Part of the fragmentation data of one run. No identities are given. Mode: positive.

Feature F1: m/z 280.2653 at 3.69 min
++++ >70%: 190.9667
+++ 30-70%: 81.0768 104.1129 136.9376 154.9461 172.9568 184.0769
++ 10-30%: 79.0611 86.1029 93.0772 95.0923 118.9282 125.0049 131.0086 149.0193 151.0166 167.0273 198.9730 210.9741 216.9813 228.9782
+ <10%: 91.0597 105.1178 106.0825 112.9963 123.1250 147.1217 208.9729

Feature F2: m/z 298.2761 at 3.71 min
++++ >70%: 79.0606 81.0755 95.0915
+++ 30-70%: 83.0915 91.0618 104.1156 105.0767 109.1059 136.9364 154.9434 172.9553 190.9648
++ 10-30%: 92.0692 93.0768 95.0567 97.0723 102.1006 102.9310 105.0493 121.1080 125.0053 127.1193 133.1056 147.1271 169.1192 170.8755 228.9836 247.9497

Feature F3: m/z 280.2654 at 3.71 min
++++ >70%: 190.9671
+++ 30-70%: 81.0769 86.1036 104.1133 125.0047 136.9357 154.9472 172.9567 184.0783
++ 10-30%: 79.0605 83.0929 95.0906 105.0764 112.9994 118.9262 131.0066 149.0194 180.9616 198.9721 208.9732 216.9806 228.9808
+ <10%: 107.0899 139.0375 210.9227 210.9725 246.9927 254.9970

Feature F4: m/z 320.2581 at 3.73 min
++++ >70%: 190.9692 320.2563
+++ 30-70%: 79.0623 86.1043 91.0597 104.1126 131.0079 172.9563 184.0785 318.2357
++ 10-30%: 95.0598 95.0944 109.1084 131.0892 136.9377 137.0301 148.9870 149.0173 192.8929 192.9613 208.9369 208.9799 212.9267 213.0242 223.0710 228.9796 235.0929 274.8994

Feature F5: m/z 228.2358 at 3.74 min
++++ >70%: 228.2358
++ 10-30%: 88.0834
+ <10%: 78.9777 81.0788 83.0564 84.0858 85.0714 95.0925 102.0981 102.9734 105.0506 107.0897 111.0760 115.0602 116.1123 123.1231 128.9541 130.1269 144.1471 150.0664 153.0280 167.8318 180.1529 194.0724 196.8942 205.1230 217.1199 223.8501

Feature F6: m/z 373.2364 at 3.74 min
++++ >70%: 373.2361
++ 10-30%: 79.0619 190.9647 371.2769
+ <10%: 81.0364 83.0523 91.0626 99.0175 104.1134 108.9115 117.0731 121.0724 121.0950 126.0848 158.0433 158.9740 190.0750 201.1321 208.1475 213.1195 227.0623 229.0321 229.2348 231.0835 246.9923 253.0370 354.3415 371.2112

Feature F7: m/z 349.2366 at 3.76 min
++++ >70%: 347.2206 349.2374
++ 10-30%: 81.0774 93.0776 95.0926 105.0496 171.1212 216.1080 347.1837
+ <10%: 91.0688 104.0698 128.0738 129.0762 131.0926 136.9361 137.0123 149.0051 157.0234 166.9890 172.9609 174.9324 176.9545 190.9703 203.0649 208.9773 239.1002 260.9122 283.2072

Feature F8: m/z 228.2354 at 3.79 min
++++ >70%: 228.2354
++ 10-30%: 88.0831
+ <10%: 79.0632 83.0929 85.0732 86.0668 88.9950 90.0891 91.9481 95.0924 102.0973 108.9610 111.0865 115.9828 116.0917 117.9866 118.9736 128.0552 133.9922 138.9880 139.1110 140.9523 142.0542 142.9771 144.0696 144.1472 158.1558 217.1157

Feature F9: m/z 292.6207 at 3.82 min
++++ >70%: 172.9555 190.9668
+++ 30-70%: 136.9372 154.9458
++ 10-30%: 79.0607 95.0916 104.1157 118.9248 208.9779 210.9716 228.9805
+ <10%: 80.0669 81.0413 88.0442 93.0781 95.0558 102.9316 105.0720 107.0547 121.0700 135.0846 156.9822 176.9459 192.9628 198.9734 201.0888 212.9957 246.9925

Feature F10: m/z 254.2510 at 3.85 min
++++ >70%: 83.0924 254.2504
+++ 30-70%: 81.0770 93.0771 97.0703 97.1058
++ 10-30%: 79.0615 80.0704 83.0557 86.0666 91.0590 95.0558 95.0945 105.0753 107.0127 107.0915 111.0838 114.0960 116.0377 119.0688 121.1055 125.1068 130.0032 154.9455 190.9686 219.2179 232.1528 237.2226

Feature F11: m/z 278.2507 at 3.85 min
++++ >70%: 81.0772 95.0922
+++ 30-70%: 79.0615 91.0600 93.0768 136.9377 154.9448 172.9574 190.9680
++ 10-30%: 83.0948 86.1022 97.0721 105.0525 105.0751 107.0917 109.1064 121.1079 135.1204 210.9722 261.2233
+ <10%: 82.0818 86.0668 88.0464 119.0916 145.1043 147.1189 161.1371 210.9257

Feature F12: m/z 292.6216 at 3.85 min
++++ >70%: 190.9668
+++ 30-70%: 154.9466 172.9562
++ 10-30%: 118.9272 136.9356 228.9840
+ <10%: 79.0609 81.0740 88.0459 91.0618 95.0904 97.1059 102.9300 105.0761 107.0551 107.0903 121.0714 173.0505 174.9929 184.0767 188.9343 190.9419 192.9587 193.1068 208.9794 209.0425 210.9720 246.9940

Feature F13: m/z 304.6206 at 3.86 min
++++ >70%: 190.9656
+++ 30-70%: 91.0602 154.9441 172.9550
++ 10-30%: 79.0599 81.0759 88.0449 93.0755 95.0569 95.0920 98.9889 102.9342 105.0493 105.0763 107.0931 117.0733 118.9257 125.0045 133.1065 136.9362 145.0694 173.1366 175.9197 208.9841 210.9731 216.9818 228.9790 246.9920

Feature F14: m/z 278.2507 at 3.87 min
++++ >70%: 81.0770 95.0927
+++ 30-70%: 79.0616 91.0607 93.0759 118.9265 154.9460 172.9566 190.9668
++ 10-30%: 80.0633 86.1006 96.0962 104.1140 105.0512 107.0930 119.0947 121.1074 123.1238 133.1087 135.1243 136.9381 173.1361 198.9684 208.9733 210.9751 228.9847 246.9900 261.2262

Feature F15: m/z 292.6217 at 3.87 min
++++ >70%: 154.9475 172.9566 190.9679
+++ 30-70%: 136.9370
++ 10-30%: 79.0625 81.0769 88.0461 91.0596 95.0542 105.0761 118.9297 208.9778 210.9698 228.9825
+ <10%: 91.0772 93.0792 95.0918 149.0178 174.9172 180.9620 182.9896 192.9650 198.9722 204.0632 230.9987 234.8996 246.9962 249.2261

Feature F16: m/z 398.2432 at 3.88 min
++++ >70%: 398.2451
+ <10%: 79.0596 81.0782 84.0888 85.0349 86.1031 90.9543 92.0670 95.0922 99.0015 105.0756 109.1080 123.0849 161.1373 172.9574 177.9616 192.1224 203.1503 208.9784 229.2437 234.8738 266.9020 292.9040 304.2717 350.2383 353.2298 364.9019 366.8940

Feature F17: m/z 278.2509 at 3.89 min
++++ >70%: 190.9673
+++ 30-70%: 81.0766 95.0913 136.9384 154.9473 172.9560
++ 10-30%: 79.0624 82.0812 88.0461 91.0612 93.0778 94.0795 105.0505 105.0743 184.0777 228.9811
+ <10%: 100.1191 102.9324 104.1108 109.1096 121.1070 123.1208 128.9937 131.0900 149.1406 192.9573 210.9743 278.2544

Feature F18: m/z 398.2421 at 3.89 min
++++ >70%: 398.2437
++ 10-30%: 85.0357
+ <10%: 81.0772 88.0457 91.0549 95.0919 105.0780 116.9723 128.0388 141.9954 146.1017 146.9997 173.0978 179.0393 202.1827 210.1912 215.1887 223.1769 231.0522 246.9276 298.0253 308.8746 312.8617 333.9435 337.0394 344.8345 364.1137 379.3028

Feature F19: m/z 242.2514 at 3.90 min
++++ >70%: 242.2515
++ 10-30%: 88.0840
+ <10%: 81.0787 83.0911 84.9681 85.0732 85.1115 86.0669 95.0913 101.0498 107.0905 113.0310 115.0607 116.1072 129.0487 144.1467 155.0283 157.1087 159.0423 191.0191 198.1143 199.0399 200.2056 216.0579 218.0825 233.0619

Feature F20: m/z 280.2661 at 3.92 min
++++ >70%: 81.0772 95.0917
+++ 30-70%: 79.0627 190.9663
++ 10-30%: 83.0917 84.0881 91.0606 93.0755 97.1077 105.0757 107.0921 109.1079 133.1060 136.9350 154.9464 172.9560 263.2387 280.2681
+ <10%: 86.0685 86.1013 97.0695 100.0822 118.9244 137.1365 210.9731 228.9821 245.2313 246.9940

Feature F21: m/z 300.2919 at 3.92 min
++++ >70%: 190.9681
+++ 30-70%: 79.0611 81.0780 95.0939 136.9385 172.9557
++ 10-30%: 88.0466 98.9914 105.0760 107.0909 109.1048 118.9269 154.9475 174.9368 188.9319 208.9751 228.9833 246.9801 288.1474
+ <10%: 91.0595 93.0439 125.1217 143.0148 165.1682 194.9429 223.9618 226.0004 298.3587

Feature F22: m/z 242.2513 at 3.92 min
++++ >70%: 242.2492
++ 10-30%: 83.0918 86.0655 102.0957 105.0739 131.0094 145.0456 145.9919 149.0121 177.0846 200.2048
+ <10%: 81.0742 85.0318 88.0822 89.0861 91.0603 93.0772 111.1243 112.9834 117.1182 123.9741 129.0550 156.0629 157.9818 181.0752 184.1070 202.1168 240.2378

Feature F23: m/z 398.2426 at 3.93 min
++++ >70%: 398.2452
+ <10%: 79.0607 85.0376 98.9936 100.0816 104.1156 107.0898 109.0698 113.0997 117.9924 119.0935 130.9782 133.0625 142.0833 145.0670 149.0156 160.0941 172.9574 173.0325 178.0782 188.9916 208.9590 272.8626 274.8492 357.2277 375.0620 376.1786 396.3018

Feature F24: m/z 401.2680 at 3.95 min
++++ >70%: 399.3085
+++ 30-70%: 399.2470 401.2683
++ 10-30%: 85.0353 116.9996 133.0690
+ <10%: 88.0482 91.0598 93.0742 98.9925 109.0718 128.9926 135.0829 140.9902 151.0133 153.0600 166.0656 167.0631 172.1315 173.0032 173.0546 185.1347 187.9411 215.1389 229.0231 293.2028 299.1745 393.2455

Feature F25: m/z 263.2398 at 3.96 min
++++ >70%: 81.0771
+++ 30-70%: 79.0627 95.0913
++ 10-30%: 93.0773 105.0746 107.0918 109.1091 133.1061 245.2283 263.2379
+ <10%: 82.0795 91.0621 97.0708 104.1123 105.0515 106.0759 109.0668 111.0878 119.0895 122.1097 123.0810 123.1208 145.1064 149.1364 162.9454 172.1988 193.1554 230.9489

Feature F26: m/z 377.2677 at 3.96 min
++++ >70%: 377.2696
++ 10-30%: 79.0632 81.0777 91.0608 95.0931 105.0751 119.0941 131.0894 133.0928 149.0201 190.9625 203.1858 209.1326 287.2414 375.2703
+ <10%: 80.0548 86.9974 95.0718 122.1104 124.0908 129.0734 164.1171 167.0237 181.0826 184.0173 245.1294 246.9216 338.2862

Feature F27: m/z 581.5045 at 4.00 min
++++ >70%: 302.2480
+++ 30-70%: 184.0775
++ 10-30%: 86.1031 125.0043 303.2510
+ <10%: 81.0763 83.0947 98.9903 104.1134 107.0912 109.1109 121.1110 123.1239 129.0734 136.9386 154.9455 155.0131 159.0124 172.9546 185.0813 190.9678 228.9840 256.2661 300.2884 303.1923 473.1991 497.1946 579.4135

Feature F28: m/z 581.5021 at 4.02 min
++++ >70%: 302.2485
+++ 30-70%: 184.0777
++ 10-30%: 86.1030 125.0061 303.2492
+ <10%: 81.0774 88.0462 95.0921 97.1107 98.9926 104.1148 107.0937 135.1255 136.9363 155.0859 173.1071 190.9668 205.0910 228.9843 256.2677 307.9953 326.3132 361.2292 473.2059 523.2091 578.4230 579.3137 579.4294

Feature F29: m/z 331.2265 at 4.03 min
++++ >70%: 331.2285
++ 10-30%: 91.0600 105.0804 172.9566 184.0190 190.9669
+ <10%: 79.0610 91.0361 95.0918 96.9799 102.9355 107.0568 120.0834 132.0827 154.9195 154.9451 155.0011 155.0884 164.0305 167.0255 171.9892 215.9498 233.0114 270.9473 285.9564 306.8640 311.1920 329.2131

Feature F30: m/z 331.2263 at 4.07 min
++++ >70%: 331.2279
+++ 30-70%: 81.0766 132.9979
++ 10-30%: 79.0580 93.0763 95.0542 107.0894 118.0777 123.0703 123.1215 133.0282 136.0655 145.1079 151.1511 170.0213 171.0172 175.1174 175.1543 181.1120 190.9682 232.9656 239.9425 305.9797 311.1920 312.2012 313.3483 317.0008 317.2681

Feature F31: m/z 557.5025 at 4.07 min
++++ >70%: 302.2501 304.2641
++ 10-30%: 81.0758 83.0950 95.0919 197.0168 263.2402 278.2476 280.2688 303.2515 305.2665 473.1939 554.3737 555.3735
+ <10%: 79.0604 82.0757 86.1079 98.9881 100.0839 105.0738 119.0901 125.0046 133.1072 137.1008 147.1217 216.9833 282.2776 554.8733

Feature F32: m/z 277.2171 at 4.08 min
++++ >70%: 81.0765
+++ 30-70%: 93.0751 95.0918 123.1231 263.2434
++ 10-30%: 79.0619 83.0933 86.0681 91.0630 97.0723 100.0814 109.1075 111.0869 111.1240 119.0967 121.1057 128.1160 133.1063 149.1386 154.9454 163.1490 175.1508 245.2325
+ <10%: 105.0750 137.1397 184.1754 194.9670 234.9382

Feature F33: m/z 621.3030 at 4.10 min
++++ >70%: 98.9901 361.2765
+++ 30-70%: 81.0779 93.0766 95.0924 119.0918 184.0772 367.1955
++ 10-30%: 79.0620 81.0423 91.0612 105.0750 107.0937 117.0762 121.0707 121.1049 133.1069 155.0156 161.1381 171.1201 190.9668 203.1819 269.2286 287.2425 343.1982 368.2011 619.4396 621.3024

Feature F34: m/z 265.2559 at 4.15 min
++++ >70%: 81.0777
+++ 30-70%: 79.0626 95.0928 265.2539
++ 10-30%: 82.0794 83.0933 91.0582 93.0770 97.0737 97.1099 109.1075 135.1172 163.1527 210.9254 245.2074 247.2409
+ <10%: 96.0936 105.0509 107.0944 123.1244 147.1220 152.0738 167.1451 177.1670 190.9205 190.9939 250.0799 263.2579

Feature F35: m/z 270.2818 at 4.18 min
++++ >70%: 270.2817
++ 10-30%: 88.0831 102.1012
+ <10%: 85.0732 86.0671 88.0690 93.0730 95.0890 97.1075 100.0844 115.0802 118.9719 131.9761 134.9991 135.9667 157.1078 158.1451 158.9885 163.0070 163.1472 195.1761 228.2360 253.1135 268.2248

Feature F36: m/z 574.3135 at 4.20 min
++++ >70%: 88.0461 98.9906
+++ 30-70%: 79.0610 81.0770 91.0607 93.0767 105.0765 389.3049
++ 10-30%: 86.1035 95.0920 106.0566 107.0916 117.0004 117.0744 119.0905 125.0058 129.0741 133.1079 145.1079 155.0158 173.0268 184.0788 387.2913
+ <10%: 95.0552 104.1128 109.1077 131.0878 190.9661

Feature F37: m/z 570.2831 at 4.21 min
++++ >70%: 88.0463 98.9902
+++ 30-70%: 79.0617 91.0607 93.0775 105.0754 125.0044 184.0782
++ 10-30%: 81.0767 86.1031 95.0915 104.1130 107.0910 116.9994 117.0754 119.0903 131.0910 133.1074 145.1070 173.0261 385.2764 389.3106
+ <10%: 83.0922 105.0531 143.0901 387.2902 481.2366 568.2651

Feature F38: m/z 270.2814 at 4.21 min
++++ >70%: 270.2827
++ 10-30%: 83.0904 86.0684 134.9637 135.9774 157.0038 186.0067 208.0969 228.2164 228.2426 232.0121
+ <10%: 84.9520 118.9641 171.0227 181.0861 183.0257 186.1782 188.9442 201.1662 223.9693 233.2253 265.2585

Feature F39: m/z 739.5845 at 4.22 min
++++ >70%: 739.5874
++ 10-30%: 184.0778 721.5779 722.5766
+ <10%: 81.0780 86.1036 93.0758 95.0900 97.0709 99.0862 109.1079 115.0932 117.0804 132.9865 133.1032 184.9268 228.0590 311.9795 371.1653 447.2866 457.3264 679.4320 703.5404 723.5870 735.5298 736.4761 736.9755 737.4833

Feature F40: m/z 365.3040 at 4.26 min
++++ >70%: 365.3051
++ 10-30%: 81.0773 119.0913 146.0317 155.0271 157.0003 171.0176 235.0058 338.2493
+ <10%: 77.0635 85.1076 89.0669 90.9744 95.0569 122.9963 135.0020 137.0138 139.0150 149.0193 154.0042 159.0105 160.9920 164.0022 170.0410 199.0148 223.0286 337.2151 363.2419

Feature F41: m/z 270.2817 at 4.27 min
++++ >70%: 270.2808
++ 10-30%: 177.0878
+ <10%: 88.0824 93.0754 102.0942 109.1071 116.9634 135.0009 160.0930 167.0227 172.9583 211.9436

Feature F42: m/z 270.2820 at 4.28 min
++++ >70%: 270.2816
++ 10-30%: 97.0875 175.1200 215.0737
+ <10%: 81.0780 109.0858 116.9883 118.9765 122.9753 133.1068 166.9893 168.9842 171.0201 189.0103 193.9057 213.0018

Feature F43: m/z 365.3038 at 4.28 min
++++ >70%: 365.3024
++ 10-30%: 81.0036 84.9693 93.0757 131.0880 137.0160 139.0281 150.0447 155.0143 156.0255 156.9955 157.1035 159.1222 165.0118 171.0184 186.0589 189.0444 221.0499 255.2116 293.1021 336.2172 338.2357 363.2763
+ <10%: 154.0089 171.9828 175.1550 211.1120 311.1462

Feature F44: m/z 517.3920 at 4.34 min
++++ >70%: 197.0154 213.0107 229.0039
+++ 30-70%: 86.1031 98.9905 104.1130 184.0774 198.9967 214.9902 232.9984 247.0139
++ 10-30%: 81.0772 88.0457 125.0049 164.9895 179.0060 182.9989 195.0003 198.0161 199.9940 210.9937 214.0091 217.0038 230.0033 231.0211 295.1237 337.2753 517.3920

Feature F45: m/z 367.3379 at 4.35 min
++++ >70%: 81.0778 91.0602 95.0920 119.0906
+++ 30-70%: 79.0623 105.0748 109.1075 131.0916 133.1072 145.1068 159.1212 367.3352
++ 10-30%: 83.0920 93.0759 97.1088 107.0916 108.0968 115.0603 117.0742 121.1047 129.0791 135.1235 143.0908 147.1206 157.1063 173.1438 201.1672 215.1881

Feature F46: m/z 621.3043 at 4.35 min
++++ >70%: 79.0612 91.0605 98.9910
+++ 30-70%: 81.0772 93.0774 95.0922 105.0764 107.0912 119.0918 131.0912 361.2758
++ 10-30%: 81.0409 83.0923 87.0527 97.0723 105.0485 109.0337 116.9975 123.1243 129.0603 133.1061 155.0172 173.0265 184.0800 203.1817 283.0208 362.2762 618.4576

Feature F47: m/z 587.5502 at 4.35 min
++++ >70%: 304.2613
+++ 30-70%: 299.1408 306.2796
++ 10-30%: 81.0772 83.0946 104.1147 125.0055 184.0774 212.1344 284.2961 302.2477 305.2617
+ <10%: 85.1080 95.0889 97.1085 98.9872 107.0931 119.0875 121.1082 124.9438 125.1444 135.1232 191.0702 239.1190 241.1234 282.2809 310.3093 585.3584

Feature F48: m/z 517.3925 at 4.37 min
++++ >70%: 197.0152 213.0107
+++ 30-70%: 86.1034 98.9904 125.0052 184.0768 194.9993 198.9953 214.9882 229.0042 233.0006 247.0150
++ 10-30%: 81.0777 83.0923 88.0467 104.1139 164.9897 180.9858 198.0172 210.9934 214.0104 215.9906 216.9999 230.0014 231.0000 231.0182 337.2762 517.3942

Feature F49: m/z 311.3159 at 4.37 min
++++ >70%: 79.0613 81.0774 83.0926
+++ 30-70%: 93.0767 97.1071 275.2733 293.2797
++ 10-30%: 83.0535 84.0935 85.1107 86.0682 91.0596 95.0916 97.0702 107.0902 108.0528 109.1081 111.0831 121.1083 135.1243 139.1148 149.1349 163.1543 167.1460 191.1818 198.1867 237.2275 270.2765

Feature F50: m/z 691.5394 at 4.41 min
++++ >70%: 184.0774
+++ 30-70%: 86.1034
++ 10-30%: 125.0051
+ <10%: 87.1068 95.0911 98.9895 104.1136 143.0158 185.0787 688.4689

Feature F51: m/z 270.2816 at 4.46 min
++++ >70%: 270.2786
++ 10-30%: 83.0921 88.0844 112.1196 119.0905 224.2346 258.2037
+ <10%: 84.0844 97.1098 139.9887 172.0203 192.9471 228.2385 268.7233

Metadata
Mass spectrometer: impact
Study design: Mouse ears were infected intradermally with Leishmania major or left uninfected, and tissue from the lesion center and the surrounding edge was collected 8 weeks later. The study asks how infection changes host tissue metabolite profiles, mainly glycerophosphocholines.
Sample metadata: run type: pooled QC; method: aqueous extract, LC-MS positive
Title: Leishmania major ear infection Apr 2017
